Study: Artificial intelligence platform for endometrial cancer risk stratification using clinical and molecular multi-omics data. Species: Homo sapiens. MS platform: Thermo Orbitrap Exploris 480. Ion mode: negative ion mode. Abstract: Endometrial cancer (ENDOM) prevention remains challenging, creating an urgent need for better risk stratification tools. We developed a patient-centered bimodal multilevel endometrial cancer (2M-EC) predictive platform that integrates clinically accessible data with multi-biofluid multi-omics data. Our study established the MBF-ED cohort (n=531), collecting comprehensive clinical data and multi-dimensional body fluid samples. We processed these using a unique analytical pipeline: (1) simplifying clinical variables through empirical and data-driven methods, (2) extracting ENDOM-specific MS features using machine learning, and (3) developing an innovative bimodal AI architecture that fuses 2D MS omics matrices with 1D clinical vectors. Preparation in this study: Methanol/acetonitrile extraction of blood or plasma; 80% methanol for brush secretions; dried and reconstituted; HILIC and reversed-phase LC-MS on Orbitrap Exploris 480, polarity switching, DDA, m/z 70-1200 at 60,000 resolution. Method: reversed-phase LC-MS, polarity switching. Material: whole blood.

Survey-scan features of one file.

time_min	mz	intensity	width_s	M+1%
7.38	243.196	2.8e6	4	16
7.38	209.118	2.1e6	3	-
7.38	411.275	7.1e5	4	-
7.38	255.631	6.3e5	5	49
7.39	401.201	1.8e6	4	23
7.39	459.296	1.4e6	13	29
7.39	285.126	7.3e5	4	-
7.40	611.380	2.8e6	5	36
7.40	345.165	1.8e6	6	43
7.40	563.284	9.7e5	4	36
7.40	480.279	9.2e5	5	-
7.40	433.259	8.4e5	5	-
7.40	181.123	7.2e5	5	-
7.40	484.198	6.4e5	7	-
7.40	471.312	6.3e5	5	-
7.41	300.254	8.7e5	3	-
7.41	201.095	7.3e5	4	-
7.41	513.320	6.8e5	3	-
7.42	431.316	6.7e6	4	31
7.42	598.372	3.0e6	5	31
7.42	361.202	7.6e5	4	-
7.42	143.991	6.7e5	67	-
7.43	471.242	3.5e6	5	32
7.43	469.880	2.8e6	4	20
7.43	524.335	2.0e6	5	32
7.43	467.882	1.5e6	3	-
7.43	127.001	1.3e6	81	-
7.43	473.875	5.7e5	3	-
7.44	121.029	3.2e6	10	-
7.44	289.121	1.5e6	14	-
7.44	389.269	1.1e6	4	-
7.44	516.294	7.4e5	5	-
7.45	530.310	4.0e6	5	24
7.45	251.201	1.7e6	6	16
7.45	275.165	6.0e5	5	-
7.45	612.313	6.0e5	4	-
7.47	83.025	4.5e6	5	-
7.47	580.292	2.8e6	5	33
7.47	583.267	1.9e6	4	30
7.47	533.284	1.3e6	4	35
7.47	501.289	1.1e6	4	-
7.47	506.265	6.7e5	3	-
7.47	221.118	6.5e5	3	-
7.48	313.238	6.8e6	4	19
7.48	288.619	4.7e6	14	-
7.48	319.228	2.0e6	3	17
7.48	376.200	1.6e6	7	36
7.48	454.152	1.5e6	5	-
7.48	451.177	1.1e6	5	31
7.49	241.181	9.2e5	13	23
7.49	209.191	8.1e5	4	-
7.49	521.275	7.9e5	4	39
7.49	328.231	7.7e5	5	-
7.50	239.067	9.7e5	4	-
7.51	249.186	6.9e6	4	18
7.51	297.171	1.2e6	5	-
7.51	325.202	9.8e5	6	-
7.51	215.165	9.3e5	3	-
7.51	495.259	9.1e5	6	35
7.51	485.239	7.9e5	5	-
7.51	295.153	6.4e5	5	-
7.51	449.327	6.3e5	5	-
7.52	239.126	3.7e6	3	14
7.52	343.129	1.4e6	5	-
7.52	268.639	9.7e5	5	36
7.52	501.322	7.8e5	5	40
7.52	225.111	6.3e5	3	-
7.52	605.333	6.2e5	5	40
7.53	311.223	3.5e6	12	21
7.53	361.237	2.0e6	3	21
7.53	237.111	1.7e6	4	-
7.53	254.101	1.7e6	3	16
7.53	305.174	1.5e6	5	20
7.53	447.312	1.2e6	5	-
7.53	329.173	1.2e6	7	24
7.53	349.236	8.2e5	3	-
7.53	227.082	7.8e5	3	-
7.53	429.264	6.5e5	5	-
7.53	333.129	6.4e5	5	-
7.53	351.184	5.9e5	5	-
7.54	323.223	5.1e6	4	20
7.54	271.191	2.1e6	5	21
7.54	305.212	1.1e6	4	30
7.54	493.281	8.4e5	5	-
7.56	209.118	5.3e6	3	16
7.56	262.123	4.4e6	5	29
7.56	525.252	2.2e6	5	26
7.56	417.301	1.2e6	4	-
7.56	371.190	1.2e6	9	-
7.56	433.332	6.8e5	3	-
7.57	398.208	2.1e6	5	-
7.57	319.191	1.8e6	6	17
7.57	607.349	1.7e6	6	41
7.57	331.176	1.6e6	5	39
7.57	663.359	6.6e5	5	34
7.58	121.029	3.7e6	13	-
7.58	91.022	3.5e6	3	-
7.58	313.078	3.4e6	3	22
7.58	297.047	3.0e6	3	-
7.58	189.140	1.5e6	3	-
7.58	165.128	9.5e5	4	-
7.58	74.991	9.0e5	3	-
7.58	461.311	7.9e5	14	33
7.58	93.001	7.3e5	3	-
7.58	298.046	6.3e5	3	-
7.58	368.190	5.9e5	4	-
7.59	350.210	6.8e6	4	22
7.59	359.184	5.1e6	3	22
7.59	205.160	3.5e6	3	14
7.59	362.158	2.7e6	4	22
7.59	381.165	2.6e6	4	19
7.59	345.168	2.1e6	3	23
7.59	211.170	1.7e6	3	-
7.59	233.191	1.7e6	3	-
7.59	132.923	1.7e6	29	-
7.59	335.140	1.2e6	3	-
7.59	231.175	1.0e6	4	-
7.59	337.238	8.5e5	5	-
7.59	295.228	6.8e5	8	-
7.59	223.028	5.9e5	5	-
7.60	259.155	1.4e6	5	25
7.60	519.317	1.3e6	5	-
7.60	149.134	9.3e5	3	-
7.61	323.163	6.8e6	5	18
7.61	385.205	3.0e6	4	24
7.61	211.134	1.6e6	4	-
7.61	331.191	1.3e6	6	-
7.61	345.145	1.3e6	5	-
7.62	361.238	1.8e6	4	24
7.62	431.317	1.6e6	3	-
7.62	473.311	1.3e6	12	33
7.62	277.217	8.6e5	7	-
7.62	334.902	6.0e5	4	-
7.62	391.179	5.9e5	5	-
7.62	354.247	5.9e5	3	-
7.63	321.168	1.1e6	3	-
7.63	266.144	9.7e5	4	-
7.63	324.143	8.0e5	3	-
7.63	183.139	8.0e5	5	-
7.63	300.143	6.6e5	3	-
7.64	295.191	3.9e6	5	19
7.64	275.165	2.6e6	6	22
7.64	389.270	1.9e6	4	27
7.64	297.169	1.1e6	3	-
7.64	317.173	6.4e5	6	-
7.66	247.170	3.9e6	4	17
7.66	227.202	1.9e6	4	15
7.66	609.364	1.5e6	6	40
7.66	451.216	6.4e5	6	-
7.66	471.348	6.2e5	3	-
7.66	357.280	5.7e5	4	-
7.67	263.129	1.9e6	5	-
7.67	341.233	1.1e6	9	31
7.67	551.395	9.4e5	3	-
7.67	580.292	9.2e5	5	27
7.67	583.267	7.0e5	5	24
7.68	425.200	6.6e6	5	26
7.68	346.975	3.3e6	3	8
7.68	375.194	1.5e6	5	-
7.68	497.944	1.1e6	4	-
7.68	336.160	9.8e5	9	42
7.68	168.989	8.9e5	4	-
7.68	491.285	8.6e5	5	30
7.68	280.983	7.1e5	4	-
7.69	512.269	5.7e6	6	38
7.69	534.251	2.7e6	5	27
7.69	455.317	1.3e6	4	-
7.69	296.632	1.1e6	5	27
7.69	437.237	9.5e5	5	24
7.69	445.296	7.2e5	4	-
7.69	421.259	6.5e5	12	-
7.70	256.628	9.5e5	5	43
7.70	243.953	6.0e5	40	-
7.71	281.139	5.1e6	3	17
7.71	469.333	1.4e6	4	45
7.71	314.939	1.0e6	4	-
7.71	423.275	7.2e5	4	-
7.71	249.113	5.8e5	3	-
7.71	205.123	5.8e5	3	-
7.72	611.380	2.8e6	5	33
7.72	223.207	1.0e6	5	-
7.72	316.936	1.0e6	4	-
7.72	485.329	7.7e5	7	27
7.72	257.176	7.1e5	4	-
7.73	413.291	4.2e6	3	25
7.73	345.243	2.4e6	4	26
7.73	311.223	2.1e6	7	-
7.73	323.186	1.1e6	4	-
7.73	265.148	8.9e5	31	-
7.73	435.273	7.3e5	5	-
7.73	550.315	6.1e5	4	-
7.74	333.207	5.9e6	4	20
7.74	221.131	5.0e6	4	11
7.74	277.144	2.9e6	3	19
7.74	411.202	2.6e6	5	24
7.74	265.181	1.7e6	5	18
7.74	220.147	1.6e6	4	-
7.74	507.224	1.3e6	5	31
7.74	263.202	9.8e5	9	-
7.74	355.189	8.1e5	4	-
7.74	290.912	7.5e5	4	-
7.75	331.189	5.0e6	4	18
7.75	473.289	3.7e6	3	29
7.75	458.229	2.2e6	4	25
7.75	291.196	2.1e6	4	19
7.75	453.232	1.9e6	4	32
7.75	451.306	1.9e6	4	29
7.75	219.139	1.8e6	3	-
7.75	461.203	1.1e6	4	-
7.75	459.274	1.0e6	5	-
7.75	651.375	9.0e5	4	-
7.75	405.222	7.2e5	4	-
7.75	288.915	6.6e5	3	-
7.75	449.244	6.5e5	3	-
7.75	487.273	6.5e5	3	-
7.77	483.296	4.2e6	4	25
7.77	556.331	3.1e6	5	36
7.77	476.262	1.1e6	3	29
7.77	495.278	9.7e5	8	25
7.77	491.239	7.7e5	4	33
7.78	475.327	4.0e6	4	26
7.78	469.257	1.8e6	4	28
7.78	337.168	8.3e5	6	-
7.79	297.207	2.7e6	9	18
7.79	121.029	2.7e6	3	-
7.79	351.217	8.8e5	7	-
7.80	315.254	3.1e6	4	-
7.80	431.280	2.0e6	4	31
7.80	491.338	6.9e5	6	-
7.80	465.263	6.0e5	3	-
7.81	347.163	5.8e6	5	19
7.81	397.223	5.8e6	4	24
7.81	525.253	2.2e6	6	25
7.81	262.123	2.1e6	6	25
7.81	321.207	1.7e6	16	20
7.81	448.933	1.4e6	4	-
7.81	499.308	1.4e6	4	38
7.81	230.155	7.7e5	3	-
7.81	369.144	6.8e5	4	-
7.82	419.317	3.7e6	5	31
7.82	401.306	2.8e6	5	29
7.82	307.189	2.7e6	5	21
7.82	267.196	1.7e6	5	-
7.82	327.218	1.4e6	9	15
7.82	251.126	1.2e6	4	-
7.82	331.176	1.0e6	6	28
7.82	283.228	7.6e5	9	-
7.82	283.110	6.7e5	4	-
7.83	265.142	5.4e6	3	17
7.83	253.217	2.5e6	6	20
7.83	179.144	1.2e6	4	-
7.83	268.117	1.2e6	4	-
7.83	383.295	1.1e6	5	-
7.83	389.268	9.1e5	7	-
7.83	357.207	8.6e5	5	-
7.83	305.137	7.2e5	3	-
7.83	329.233	6.2e5	10	-
7.83	461.363	5.9e5	4	-
7.84	526.315	4.9e6	4	25
7.84	452.278	4.0e6	4	25
7.84	121.029	3.2e6	3	-
7.84	347.223	1.3e6	5	-
7.84	682.333	9.8e5	3	37
7.84	301.217	9.3e5	7	-
7.84	134.988	7.1e5	4	-
7.84	447.311	5.8e5	8	-
7.85	433.333	2.8e6	4	31
7.85	243.196	1.7e6	3	-
7.85	603.305	1.4e6	4	38
7.85	586.315	1.1e6	4	35
7.85	275.165	1.0e6	3	-
7.85	337.202	6.2e5	5	-
7.86	241.181	4.2e6	4	16
7.86	473.290	1.8e6	4	-
7.86	239.165	1.7e6	4	19
7.86	469.333	1.5e6	4	45
7.86	417.265	8.2e5	5	-
7.86	506.356	6.5e5	3	-
7.88	253.142	6.2e6	3	10
7.88	277.142	3.2e6	3	15
7.88	151.149	1.4e6	3	-
7.88	239.126	1.4e6	3	-
7.88	712.455	1.4e6	3	41
7.88	345.207	9.7e5	4	-
7.88	365.267	8.2e5	3	-
7.88	367.249	8.0e5	8	-
7.88	455.317	7.0e5	5	-
7.88	449.290	6.8e5	9	-
7.89	347.259	5.6e6	3	24
7.89	579.306	1.9e6	7	32
7.89	277.217	1.7e6	13	-
7.89	280.116	1.7e6	5	-
7.89	299.186	1.4e6	4	-
7.89	562.315	1.4e6	7	36
7.89	343.228	1.3e6	6	25
7.89	688.455	1.2e6	3	-
7.89	149.134	9.8e5	3	-
7.89	256.117	9.5e5	3	-
7.89	263.127	9.0e5	4	-
7.89	552.286	7.2e5	6	-
7.89	215.165	7.2e5	4	-
7.89	453.301	6.6e5	3	-
7.89	334.902	6.5e5	3	-
7.90	522.263	6.6e5	3	-
7.91	364.226	1.6e6	4	-
7.91	483.313	1.0e6	5	40
7.91	356.979	6.3e5	5	-
7.92	497.291	9.1e5	4	-
7.92	584.232	7.4e5	7	43
7.92	281.620	7.2e5	7	-
7.93	455.247	6.0e6	5	28
7.93	435.311	2.9e6	7	29
7.93	511.304	2.2e6	4	-
7.93	514.278	1.1e6	4	-
7.93	433.316	1.1e6	3	-
7.93	343.249	1.1e6	4	-
7.93	303.233	9.6e5	4	-
7.93	313.238	9.3e5	9	-
7.93	658.334	9.2e5	7	-
7.93	507.369	7.7e5	7	36
7.93	391.321	6.7e5	5	-
7.94	361.275	2.7e6	5	22
7.94	405.264	1.2e6	6	39
7.94	896.602	1.0e6	3	-
7.94	270.216	8.2e5	8	-
7.94	513.321	6.0e5	9	-
7.95	227.202	4.3e6	5	17
7.95	529.289	4.1e6	5	26
7.95	512.300	3.9e6	4	18
7.95	502.271	1.7e6	3	20
7.95	74.025	1.4e6	113	-
7.95	993.615	9.4e5	3	-
7.95	224.068	8.1e5	3	-
7.96	471.348	2.6e6	4	40
7.96	608.318	2.2e6	5	33
7.96	353.232	1.2e6	7	22
7.96	457.295	8.2e5	8	31
7.96	256.192	7.1e5	4	-
7.96	461.291	6.0e5	6	-
7.97	83.025	5.7e6	3	-
7.97	335.223	2.2e6	17	26
7.97	359.223	1.0e6	10	26
7.97	275.165	8.8e5	5	-
7.97	445.332	5.9e5	13	-
7.99	462.963	3.2e6	4	10
7.99	327.154	6.5e5	19	-
7.99	447.239	6.2e5	5	-
8.00	485.328	2.1e6	6	35
8.00	323.185	1.2e6	5	-
8.00	264.837	1.1e6	4	-
8.00	351.254	9.2e5	4	-
8.00	489.342	7.8e5	8	-
8.00	565.284	7.8e5	5	42
8.00	326.158	6.8e5	3	-
8.00	266.834	6.2e5	3	-
8.00	262.840	6.1e5	4	-
8.01	373.274	2.3e6	5	30
8.01	533.385	1.8e6	3	30
8.01	499.308	1.0e6	7	34
8.01	161.914	8.3e5	16	-
8.01	325.202	7.9e5	4	-
8.02	535.400	1.7e6	5	45
8.02	455.337	9.1e5	11	-
8.02	501.322	8.7e5	6	-
8.02	319.153	8.4e5	3	-
8.03	265.217	3.4e6	13	20
8.03	331.228	1.9e6	3	27
8.03	445.296	1.7e6	4	34
8.03	249.222	1.5e6	3	-
8.03	418.182	1.1e6	3	-
8.03	396.201	7.1e5	4	-
8.03	356.264	6.4e5	3	-
8.03	516.294	6.3e5	3	-
8.04	269.212	4.7e6	7	-
8.04	263.202	2.9e6	4	20
8.04	291.197	2.8e6	4	18
8.04	424.247	7.3e5	3	-
8.04	541.374	6.2e5	6	-
8.05	804.539	1.6e6	3	42
8.05	393.264	5.9e5	22	-
8.06	555.304	5.8e6	6	-
8.06	253.217	5.7e6	6	17
8.06	538.315	4.6e6	5	25
8.06	443.280	2.6e6	3	29
8.06	634.334	2.3e6	6	29
8.06	528.286	1.5e6	5	-
8.06	493.258	8.4e5	9	-
8.07	629.321	6.6e6	4	33
8.07	612.330	6.1e6	4	31
8.07	1119.662	2.2e6	3	67
8.07	602.303	1.9e6	4	31
8.07	451.306	1.5e6	6	-
8.07	343.228	1.4e6	5	30
8.07	878.554	1.1e6	3	63
8.07	567.273	9.6e5	3	-
8.07	365.269	9.4e5	8	-
8.07	1045.644	8.0e5	5	67
8.08	708.349	3.2e6	3	33
8.08	299.223	2.6e6	9	24
8.08	209.155	2.4e6	5	-
